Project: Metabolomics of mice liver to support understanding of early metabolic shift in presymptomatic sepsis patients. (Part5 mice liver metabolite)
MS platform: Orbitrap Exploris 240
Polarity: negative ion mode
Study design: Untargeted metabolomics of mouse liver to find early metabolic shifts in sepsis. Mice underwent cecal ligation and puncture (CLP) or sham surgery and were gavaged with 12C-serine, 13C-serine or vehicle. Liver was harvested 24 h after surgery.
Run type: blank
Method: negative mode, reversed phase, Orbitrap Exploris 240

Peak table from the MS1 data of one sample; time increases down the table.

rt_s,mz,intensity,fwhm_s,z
407,174.865,4.0e4,34,-
407,130.984,2.8e4,3,-
408,168.876,2.4e4,88,-
408,157.881,2.3e4,23,-
409,150.876,8.8e4,56,-
409,184.856,5.5e4,28,-
409,271.835,3.3e4,36,-
409,232.840,2.6e4,14,-
409,679.705,2.5e4,34,-
409,203.074,2.4e4,12,-
409,271.065,5.6e4,3,-
409,187.842,4.4e4,61,-
409,191.843,4.1e4,57,-
410,236.979,6.8e4,5,-
410,367.013,4.8e4,3,-
410,377.041,4.5e4,3,-
410,331.036,4.3e4,3,-
410,410.812,2.9e4,75,-
410,252.881,2.5e4,85,-
410,180.862,2.4e4,61,-
411,102.934,5.3e4,13,-
411,256.867,4.1e4,44,-
411,291.884,6.7e4,3,-
411,228.908,4.0e4,21,-
411,209.923,3.7e4,39,-
411,147.947,2.7e4,4,-
412,347.919,8.7e4,3,-
412,311.943,6.2e4,3,-
412,219.951,4.5e4,19,-
412,302.912,3.4e4,5,-
412,505.801,3.0e4,56,-
412,159.887,2.8e4,94,-
412,321.841,2.5e4,11,-
412,190.923,2.3e4,8,-
412,466.748,2.3e4,9,-
413,245.887,7.5e4,49,-
413,270.971,5.3e4,41,-
413,199.887,4.8e4,40,-
413,281.902,4.6e4,29,-
413,524.775,4.4e4,35,-
413,394.817,3.8e4,68,-
413,93.909,3.0e4,46,-
413,261.900,2.4e4,62,-
413,554.720,6.6e4,118,-
414,289.141,9.8e4,3,-
414,357.128,7.8e4,3,-
414,243.135,6.4e4,5,-
414,325.833,5.2e4,31,-
415,206.855,6.0e4,32,-
415,155.897,4.6e4,56,-
415,222.902,2.6e4,33,-
415,261.864,3.3e4,36,-
416,210.867,7.2e4,48,-
416,151.884,6.6e4,44,-
416,131.071,2.6e4,77,-
417,654.806,2.5e4,6,-
417,384.175,8.8e4,3,-
417,519.778,2.4e4,81,-
417,276.874,2.4e4,9,-
417,660.824,2.4e4,6,-
417,489.825,2.3e4,8,-
419,250.884,5.3e4,40,-
419,171.066,5.7e4,3,-
419,163.941,2.6e4,5,-
419,273.881,2.4e4,9,-
420,199.043,6.0e4,3,-
420,102.957,4.3e4,87,-
420,196.025,2.9e4,3,-
420,100.953,2.9e4,47,-
420,204.974,2.4e4,39,-
420,156.895,2.4e4,15,-
421,180.989,9.3e4,4,-
421,247.902,2.6e4,56,-
421,223.901,8.4e4,23,-
421,165.933,3.3e4,34,-
421,171.947,2.9e4,8,-
421,195.855,2.8e4,14,-
421,173.876,2.7e4,12,-
421,247.877,2.4e4,7,-
421,362.941,2.2e4,16,-
421,269.838,2.2e4,3,-
422,243.124,4.4e4,3,-
422,289.895,4.1e4,52,-
422,285.853,3.7e4,8,-
422,224.909,3.1e4,73,-
422,266.896,3.0e4,33,-
422,133.904,2.8e4,32,-
422,271.874,2.7e4,11,-
422,203.074,2.6e4,9,-
422,302.912,2.5e4,9,-
422,137.024,2.4e4,3,-
423,324.007,5.4e4,3,-
423,334.036,4.6e4,3,-
423,179.903,3.1e4,43,-
423,204.897,4.6e4,38,-
423,157.087,3.5e4,3,-
423,136.984,3.4e4,34,-
423,180.879,3.3e4,21,-
423,417.852,2.7e4,3,-
423,378.845,2.7e4,22,-
423,267.934,2.3e4,21,-
423,237.873,2.3e4,13,-
423,483.792,2.2e4,11,-
424,102.934,6.7e4,21,-
424,514.324,4.8e4,3,-
424,191.882,2.9e4,18,-
424,480.811,2.3e4,6,-
425,182.989,7.2e4,9,-
425,339.807,5.0e4,38,-
425,209.923,3.8e4,17,-
425,174.908,2.4e4,13,-
425,279.867,3.8e4,15,-
425,294.870,2.8e4,34,-
425,222.985,2.6e4,11,-
425,365.885,2.5e4,17,-
426,261.134,8.0e4,3,-
426,222.902,2.4e4,15,-
427,220.896,6.1e4,40,-
427,210.884,5.2e4,39,-
427,178.904,4.5e4,36,-
427,257.906,3.6e4,27,-
427,525.808,2.9e4,100,-
427,252.830,2.3e4,6,-
427,592.762,2.3e4,8,-
428,154.974,4.4e4,52,-
428,468.817,2.7e4,15,-
428,576.862,2.5e4,26,-
428,548.798,2.5e4,13,-
428,210.950,2.5e4,11,-
428,166.994,2.4e4,11,-
428,129.056,2.4e4,9,-
428,121.913,2.3e4,23,-
429,204.018,3.1e4,25,-
429,246.965,3.1e4,11,-
429,213.015,3.1e4,5,-
429,176.906,2.8e4,15,-
429,606.735,2.6e4,44,-
429,134.914,2.3e4,17,-
429,212.864,3.2e4,9,-
429,738.766,2.7e4,14,-
429,302.874,2.2e4,10,-
429,355.849,2.2e4,25,-
430,288.937,2.3e4,22,-
430,341.804,2.3e4,18,-
430,541.823,2.3e4,8,-
431,419.991,4.0e4,2,-
431,669.748,2.4e4,9,-
431,105.017,2.3e4,24,-
431,406.012,2.3e4,4,-
431,147.947,2.2e4,13,-
431,195.874,1.0e5,41,-
431,395.893,3.7e4,9,-
431,208.851,2.7e4,12,-
432,178.880,8.0e4,92,-
432,94.917,3.0e4,74,-
432,318.872,3.0e4,73,-
432,297.926,2.7e4,17,-
432,446.833,2.3e4,17,-
432,544.818,2.2e4,4,-
433,511.819,3.3e4,12,-
433,608.735,3.0e4,54,-
433,103.977,2.7e4,46,-
433,299.825,2.3e4,15,-
434,390.873,2.4e4,10,-
435,167.108,3.4e4,4,-
435,214.926,3.1e4,45,-
435,223.901,6.3e4,24,-
435,249.032,5.6e4,3,-
436,291.903,8.1e4,3,-
436,281.010,7.6e4,3,-
436,297.939,5.3e4,3,-
436,299.096,5.2e4,3,-
436,307.968,4.7e4,3,-
436,353.970,4.0e4,3,-
436,265.973,4.0e4,3,-
436,312.912,4.0e4,3,-
437,352.933,8.4e4,3,-
437,332.020,7.7e4,3,-
437,125.097,6.7e4,4,-
437,224.027,6.2e4,3,-
437,321.991,5.3e4,3,-
437,375.933,4.6e4,3,-
437,337.961,4.3e4,3,-
437,311.003,4.3e4,3,-
437,365.903,4.3e4,3,-
437,383.963,4.0e4,3,-
437,230.986,2.9e4,5,-
437,403.849,2.5e4,43,-
437,407.943,4.9e4,3,-
437,225.025,4.0e4,3,-
437,257.920,2.9e4,9,-
437,305.013,2.9e4,3,-
438,152.978,5.3e4,61,-
438,155.071,5.0e4,3,-
438,147.942,2.9e4,25,-
438,256.921,2.5e4,36,-
439,255.070,4.6e4,3,-
439,173.082,2.6e4,28,-
439,362.031,6.5e4,4,-
439,101.981,5.7e4,50,-
